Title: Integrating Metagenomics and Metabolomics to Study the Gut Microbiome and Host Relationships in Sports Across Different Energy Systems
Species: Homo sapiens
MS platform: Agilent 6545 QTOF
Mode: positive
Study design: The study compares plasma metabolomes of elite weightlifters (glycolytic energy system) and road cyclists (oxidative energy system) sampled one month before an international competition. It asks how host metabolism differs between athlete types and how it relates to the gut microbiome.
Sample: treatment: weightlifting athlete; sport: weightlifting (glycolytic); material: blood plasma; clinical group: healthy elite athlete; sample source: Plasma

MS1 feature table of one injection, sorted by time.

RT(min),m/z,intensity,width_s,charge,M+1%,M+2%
12.82,355.285,2.0e3,5,-,-,-
12.82,942.638,1.7e3,7,-,-,-
12.83,410.348,8.1e3,7,1,32,-
12.83,341.305,7.4e3,5,1,33,-
12.83,311.295,4.9e3,6,-,-,-
12.83,458.323,3.8e3,8,2,53,-
12.83,305.269,3.7e3,5,-,-,-
12.83,449.809,3.4e3,8,2,57,-
12.83,772.469,2.0e3,5,-,-,-
12.83,133.101,1.6e3,8,-,-,-
12.83,746.592,1.6e3,7,-,-,-
12.83,227.201,1.4e3,6,-,-,-
12.85,496.376,4.6e3,7,1,38,-
12.85,898.611,3.3e3,10,1,70,30
12.85,105.070,2.0e3,18,-,-,-
12.85,366.322,1.8e3,9,-,-,-
12.85,728.444,1.4e3,10,-,-,-
12.85,298.364,1.3e3,12,-,-,-
12.87,195.122,1.8e3,24,-,-,-
12.87,427.796,1.8e3,5,-,-,-
12.87,230.248,1.5e3,33,-,-,-
12.87,436.310,1.4e3,9,-,-,-
12.88,494.361,4.1e3,5,1,32,-
12.88,427.390,2.4e3,5,-,-,-
12.88,573.408,2.0e3,6,-,-,-
12.90,107.086,1.8e3,41,-,-,-
12.90,239.149,1.3e3,18,-,-,-
12.92,626.297,4.6e3,4,-,-,-
12.92,487.280,3.1e3,4,-,-,-
12.92,407.338,3.0e3,6,-,-,-
12.92,240.100,2.8e3,4,-,-,-
12.92,551.394,2.6e3,5,-,-,-
12.92,606.287,2.5e3,6,-,-,-
12.92,768.640,1.7e3,10,1,58,-
12.92,201.160,1.3e3,25,-,-,-
12.92,833.348,1.2e3,4,-,-,-
12.93,104.107,7.8e3,4,-,-,-
12.93,646.279,7.0e3,6,1,48,27
12.93,424.364,4.8e3,7,1,37,-
12.93,506.361,4.7e3,6,-,-,-
12.93,623.289,3.9e3,6,1,62,-
12.93,531.258,3.2e3,7,1,35,-
12.93,662.254,3.1e3,4,1,36,-
12.93,787.663,3.0e3,13,-,-,-
12.93,547.232,2.5e3,7,-,-,-
12.93,93.956,1.8e3,20,-,-,-
12.93,628.296,1.6e3,4,-,-,-
12.93,681.247,1.2e3,4,-,-,-
12.95,429.320,4.3e3,10,1,27,-
12.95,259.170,2.5e3,4,-,-,-
12.95,504.321,1.4e3,5,-,-,-
12.95,717.589,1.3e3,22,-,-,-
12.96,167.994,2.8e3,7,-,-,-
12.96,395.241,2.2e3,6,-,-,-
12.96,368.425,1.4e3,5,-,-,-
12.98,165.055,1.5e3,20,-,-,-
12.98,406.330,1.3e3,12,-,-,-
12.98,705.479,1.3e3,6,-,-,-
12.98,752.559,1.3e3,22,-,-,-
13.00,339.345,2.9e3,16,-,-,-
13.00,121.039,1.9e3,15,-,-,-
13.00,98.969,1.5e3,8,-,-,-
13.03,454.387,6.8e3,4,-,-,-
13.03,163.112,3.0e3,6,-,-,-
13.03,661.453,1.9e3,8,-,-,-
13.03,55.935,1.3e3,7,-,-,-
13.05,575.284,6.8e3,7,1,31,-
13.05,468.390,6.0e3,7,1,29,-
13.05,232.170,3.6e3,5,-,-,-
13.05,617.427,2.9e3,7,-,-,-
13.05,121.101,1.8e3,56,-,-,-
13.05,135.117,1.6e3,14,-,-,-
13.05,451.364,1.6e3,7,-,-,-
13.05,505.353,1.4e3,7,-,-,-
13.06,312.363,8.3e3,6,1,26,-
13.06,473.346,3.4e3,9,1,34,-
13.06,96.938,2.0e3,50,-,-,-
13.06,489.320,1.4e3,8,-,-,-
13.06,860.498,1.2e3,29,-,-,-
13.08,884.498,2.5e3,10,-,-,-
13.08,381.206,2.3e3,4,-,-,-
13.08,291.232,2.2e3,16,-,-,-
13.08,463.343,2.2e3,15,-,-,-
13.08,906.490,2.1e3,33,-,-,-
13.08,920.455,1.5e3,31,-,-,-
13.08,591.256,1.5e3,5,-,-,-
13.08,494.311,1.4e3,4,-,-,-
13.08,60.987,1.2e3,15,-,-,-
13.10,607.182,5.8e3,4,1,39,-
13.10,880.479,2.9e3,16,1,67,-
13.10,472.327,2.0e3,4,-,-,-
13.10,883.498,1.5e3,31,-,-,-
13.10,140.068,1.2e3,28,-,-,-
13.10,465.356,1.2e3,12,-,-,-
13.11,573.400,2.9e3,9,-,-,-
13.11,191.143,2.0e3,5,-,-,-
13.11,221.190,1.8e3,8,-,-,-
13.11,889.527,1.3e3,30,-,-,-
13.13,504.307,6.8e3,5,1,23,-
13.13,224.128,4.2e3,69,-,-,-
13.13,464.314,3.7e3,4,-,-,-
13.13,529.376,3.5e3,10,1,30,-
13.13,538.244,3.5e3,4,-,-,-
13.13,483.369,3.1e3,4,-,-,-
13.13,249.185,2.4e3,6,-,-,-
13.13,310.311,1.9e3,4,-,-,-
13.13,491.373,1.6e3,4,-,-,-
13.13,502.330,1.5e3,14,-,-,-
13.13,323.277,1.4e3,6,-,-,-
13.13,886.502,1.4e3,20,-,-,-
13.13,540.241,1.3e3,4,-,-,-
13.13,117.935,1.3e3,48,-,-,-
13.15,279.233,7.0e3,6,1,18,-
13.15,512.417,6.0e3,6,1,43,-
13.15,619.492,5.8e3,15,1,39,-
13.15,360.291,5.2e3,4,-,-,-
13.15,619.309,3.7e3,5,-,-,-
13.15,904.478,3.6e3,16,1,69,-
13.15,548.406,2.7e3,13,-,-,-
13.15,517.371,2.5e3,6,-,-,-
13.15,109.101,2.3e3,28,-,-,-
13.15,882.493,2.1e3,31,-,-,-
13.15,809.646,2.1e3,25,-,-,-
13.15,908.506,1.5e3,31,-,-,-
13.15,97.101,1.2e3,10,-,-,-
13.15,907.494,1.2e3,26,-,-,-
13.15,122.053,1.2e3,8,-,-,-
13.16,485.350,4.1e3,8,1,32,-
13.16,441.322,3.8e3,11,-,-,-
13.16,247.206,1.9e3,17,-,-,-
13.16,820.617,1.3e3,21,-,-,-
13.16,315.180,1.2e3,18,-,-,-
13.18,787.662,3.1e3,10,-,-,-
13.18,414.322,2.0e3,14,-,-,-
13.18,271.155,1.8e3,10,-,-,-
13.18,123.117,1.6e3,40,-,-,-
13.18,566.455,1.6e3,43,-,-,-
13.18,95.086,1.5e3,23,-,-,-
13.18,805.610,1.3e3,18,-,-,-
13.20,397.295,2.3e3,17,-,-,-
13.20,616.268,1.9e3,7,-,-,-
13.20,682.432,1.8e3,9,1,61,-
13.20,681.431,1.5e3,9,-,-,-
13.21,869.374,5.5e3,7,1,56,-
13.21,797.036,5.1e3,4,2,97,-
13.21,556.443,4.5e3,8,1,35,-
13.21,1091.701,3.4e3,6,1,57,-
13.21,606.286,3.0e3,8,-,-,-
13.21,1067.207,3.0e3,4,-,-,-
13.21,592.347,2.9e3,11,1,44,-
13.21,608.325,2.6e3,7,-,-,-
13.21,607.291,2.2e3,8,-,-,-
13.21,943.615,2.1e3,6,2,97,-
13.21,826.003,2.1e3,4,-,-,-
13.21,797.587,1.5e3,31,-,-,-
13.21,798.591,1.5e3,12,-,-,-
13.21,166.064,1.3e3,5,-,-,-
13.23,626.297,8.7e3,7,1,39,48
13.23,1085.691,8.1e3,4,1,69,38
13.23,623.292,8.0e3,6,1,51,-
13.23,550.829,7.0e3,6,2,82,-
13.23,580.291,6.7e3,6,1,46,48
13.23,550.388,6.5e3,5,1,43,-
13.23,812.513,5.7e3,4,2,121,-
13.23,1070.217,5.3e3,4,-,-,-
13.23,258.110,5.2e3,5,-,-,-
13.23,543.343,5.2e3,4,2,47,-
13.23,125.000,4.7e3,6,-,-,-
13.23,535.356,4.3e3,5,2,83,-
13.23,314.030,4.2e3,7,-,-,-
13.23,641.451,3.9e3,5,1,38,-
13.23,808.032,3.7e3,5,1,49,-
13.23,566.341,3.5e3,7,1,44,-
13.23,1073.741,3.0e3,4,-,-,-
13.23,620.296,2.8e3,6,1,49,-
13.23,805.025,2.8e3,4,-,-,-
13.23,316.024,2.2e3,5,-,-,-
13.23,843.489,1.6e3,4,2,116,-
13.23,823.500,1.4e3,4,-,-,-
13.23,863.975,1.3e3,4,2,123,-
13.23,932.114,1.3e3,4,-,-,-
13.25,487.280,6.1e3,7,1,30,-
13.25,681.930,1.5e3,6,-,-,-
13.26,613.261,2.2e3,8,-,-,-
13.26,680.425,2.2e3,7,-,-,-
13.26,891.355,1.9e3,7,-,-,-
13.26,565.328,1.9e3,7,-,-,-
13.26,563.820,1.5e3,7,-,-,-
13.26,833.349,1.4e3,7,-,-,-
13.26,618.265,1.3e3,6,-,-,-
13.26,927.134,1.2e3,7,-,-,-
13.28,646.279,7.7e3,10,1,51,31
13.28,600.470,4.5e3,16,1,37,-
13.28,821.530,3.1e3,21,-,-,-
13.28,662.251,2.5e3,5,1,49,-
13.28,719.573,1.3e3,47,-,-,-
13.30,592.471,3.8e3,37,-,-,-
13.30,824.563,1.7e3,24,-,-,-
13.30,341.287,1.5e3,8,-,-,-
13.30,724.451,1.4e3,5,-,-,-
